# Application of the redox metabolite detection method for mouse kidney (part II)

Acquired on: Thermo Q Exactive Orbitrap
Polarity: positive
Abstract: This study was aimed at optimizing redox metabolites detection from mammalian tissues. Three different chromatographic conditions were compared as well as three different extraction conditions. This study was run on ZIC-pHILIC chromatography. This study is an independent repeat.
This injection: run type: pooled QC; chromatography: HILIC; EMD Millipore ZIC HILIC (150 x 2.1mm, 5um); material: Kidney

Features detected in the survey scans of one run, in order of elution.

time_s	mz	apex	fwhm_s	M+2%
695	287.135	5.4e5	13	-
695	355.019	3.0e5	13	-
695	269.116	2.1e5	13	-
695	746.469	1.9e5	14	-
695	213.084	1.3e5	11	-
695	365.160	1.1e5	11	-
695	309.020	7.2e4	11	-
695	406.997	6.2e4	9	-
697	290.146	5.6e5	15	-
697	364.098	1.0e5	15	-
697	122.071	8.5e4	33	-
697	365.105	8.0e4	26	-
697	164.930	7.4e4	22	-
699	168.990	1.1e5	13	-
699	156.948	1.0e5	11	-
699	195.025	8.0e4	15	-
699	212.953	6.9e4	9	-
702	132.102	2.3e5	35	-
702	366.067	9.2e4	22	-
703	746.386	1.4e5	24	-
704	242.642	8.9e5	17	-
704	304.161	4.8e5	17	-
704	247.140	3.4e5	15	-
704	486.202	2.3e5	15	-
704	276.155	1.7e5	15	-
706	307.124	1.8e5	20	-
706	590.090	1.4e5	17	-
706	371.101	7.9e4	70	-
708	484.277	1.8e5	17	-
708	385.005	8.1e4	24	-
708	621.820	7.4e4	41	-
710	635.142	8.8e5	15	10
710	316.161	6.8e5	17	-
710	711.127	3.6e5	11	16
710	669.079	3.0e5	13	48
710	249.071	2.8e5	15	-
710	577.091	2.3e5	13	-
710	733.110	2.3e5	11	-
710	292.043	2.2e5	13	-
710	363.023	1.6e5	20	-
710	689.212	1.5e5	17	-
710	322.077	1.5e5	17	-
710	308.081	1.4e5	15	-
710	296.998	1.2e5	15	-
710	621.695	1.2e5	35	-
710	657.124	1.0e5	15	-
710	619.167	8.9e4	9	-
710	651.109	8.7e4	13	-
710	185.077	8.6e4	20	-
710	338.155	8.4e4	15	-
710	349.074	6.9e4	22	-
711	746.302	1.5e5	9	-
712	709.792	4.1e5	39	-
712	621.319	2.8e5	41	-
712	180.087	1.8e5	70	-
712	684.256	1.6e5	15	-
712	164.920	1.5e5	22	-
712	755.091	1.2e5	13	-
712	278.033	1.0e5	20	-
712	749.075	7.6e4	9	-
712	440.145	7.4e4	9	-
712	347.072	7.2e4	22	-
715	142.939	5.9e5	20	-
715	710.222	4.1e5	28	-
715	487.156	3.5e5	13	-
715	262.888	2.7e5	13	-
715	621.445	2.6e5	39	-
715	709.649	2.0e5	28	-
715	225.072	1.2e5	46	-
715	259.021	6.9e4	13	-
717	444.032	7.0e5	24	-
717	621.570	2.2e5	26	-
717	320.109	1.6e5	13	-
717	710.508	1.6e5	35	-
717	308.091	1.1e5	20	-
717	208.045	8.1e4	26	-
717	218.975	7.4e4	20	-
717	364.099	6.7e4	13	-
717	190.035	6.5e4	57	-
717	363.914	6.2e4	15	-
719	337.172	2.0e5	20	-
719	466.014	1.6e5	22	-
719	304.079	1.2e5	17	-
719	278.572	7.4e4	13	-
719	166.071	6.2e4	35	-
719	384.077	6.2e4	17	-
721	215.016	5.3e5	15	-
721	578.120	1.9e5	15	-
721	302.146	1.2e5	15	-
721	327.097	7.3e4	13	-
721	230.990	6.2e4	13	-
723	413.203	6.7e4	9	-
725	710.079	5.5e5	33	-
725	709.935	5.2e5	37	-
725	828.090	3.6e5	28	-
725	710.365	2.5e5	39	-
725	621.194	2.4e5	37	-
725	827.923	1.9e5	35	-
725	188.176	1.2e5	74	-
725	746.302	1.1e5	13	-
725	612.057	8.4e4	15	-
725	256.030	8.1e4	17	-
725	828.758	7.7e4	13	-
725	621.069	7.7e4	13	-
725	404.250	7.6e4	17	-
725	236.998	7.3e4	17	-
725	290.146	6.6e4	13	-
725	221.003	6.2e4	11	-
728	322.993	2.4e5	20	-
728	217.028	1.8e5	22	-
728	229.032	1.7e5	15	-
728	828.591	1.5e5	15	-
728	376.952	9.9e4	20	-
728	376.124	8.8e4	15	-
728	221.983	8.0e4	20	-
728	993.508	6.2e4	13	-
729	746.552	7.2e4	11	-
730	301.152	3.0e5	17	-
730	828.257	2.3e5	30	-
730	320.001	1.7e5	26	-
730	362.985	1.6e5	17	-
730	246.001	9.6e4	33	-
730	381.079	8.9e4	15	-
730	189.123	8.4e4	41	-
730	384.967	7.1e4	22	-
730	398.934	6.7e4	22	-
730	240.170	6.3e4	33	-
730	262.907	6.2e4	41	-
730	578.884	6.2e4	17	-
732	234.077	5.8e5	28	-
732	142.948	4.5e5	128	-
732	464.941	3.6e5	20	-
732	132.077	3.0e5	9	-
732	296.985	2.6e5	24	-
732	640.046	2.4e5	15	-
732	162.112	2.2e5	11	-
732	363.924	2.0e5	24	-
732	278.974	2.0e5	24	-
732	250.051	1.9e5	30	-
732	230.027	1.8e5	30	-
732	280.092	1.6e5	11	-
732	259.939	1.6e5	20	-
732	304.023	1.5e5	22	-
732	164.103	1.4e5	28	-
732	203.053	1.4e5	20	-
732	322.034	1.3e5	22	-
732	499.951	1.2e5	20	-
732	232.043	1.1e5	37	-
732	483.973	1.0e5	20	-
732	118.086	9.4e4	54	-
732	348.151	8.4e4	13	-
732	181.991	7.4e4	26	-
732	679.901	7.4e4	17	-
732	333.140	7.2e4	48	-
732	477.969	6.6e4	17	-
732	662.028	6.4e4	15	-
732	86.060	6.3e4	81	-
734	464.082	6.4e5	15	-
734	606.085	2.2e5	15	-
734	486.064	1.7e5	15	-
734	442.959	1.2e5	20	-
734	261.121	1.1e5	39	-
734	476.935	9.2e4	20	-
734	458.923	7.1e4	20	-
734	214.032	7.0e4	37	-
734	480.915	6.3e4	11	-
736	411.188	4.2e5	15	-
736	375.224	3.6e5	17	-
736	318.967	9.6e4	30	-
736	302.989	8.6e4	33	-
736	628.067	7.4e4	17	-
739	415.219	1.4e5	15	-
739	400.145	9.3e4	17	-
741	406.146	3.2e5	13	-
741	147.113	9.3e4	35	-
741	295.951	8.6e4	30	-
741	205.155	8.3e4	37	-
741	175.119	7.8e4	20	-
741	265.947	6.8e4	22	-
741	343.912	6.4e4	26	-
743	429.198	4.2e5	15	-
743	266.966	1.5e5	63	-
743	283.957	1.3e5	26	-
743	116.107	1.2e5	41	-
743	428.128	9.8e4	15	-
743	324.159	6.8e4	15	-
743	451.180	6.7e4	13	-
743	147.168	6.2e4	41	-
745	206.152	7.5e5	9	-
745	371.604	4.7e5	9	-
745	112.087	4.5e5	33	-
745	742.202	2.8e5	15	-
745	764.184	8.1e4	11	-
745	316.188	6.9e4	37	-
746	746.468	7.6e4	5	-
747	627.201	4.7e5	17	-
747	649.183	8.3e4	17	-
752	220.925	1.1e5	122	-
756	798.775	6.1e5	28	-
756	341.003	3.1e5	17	-
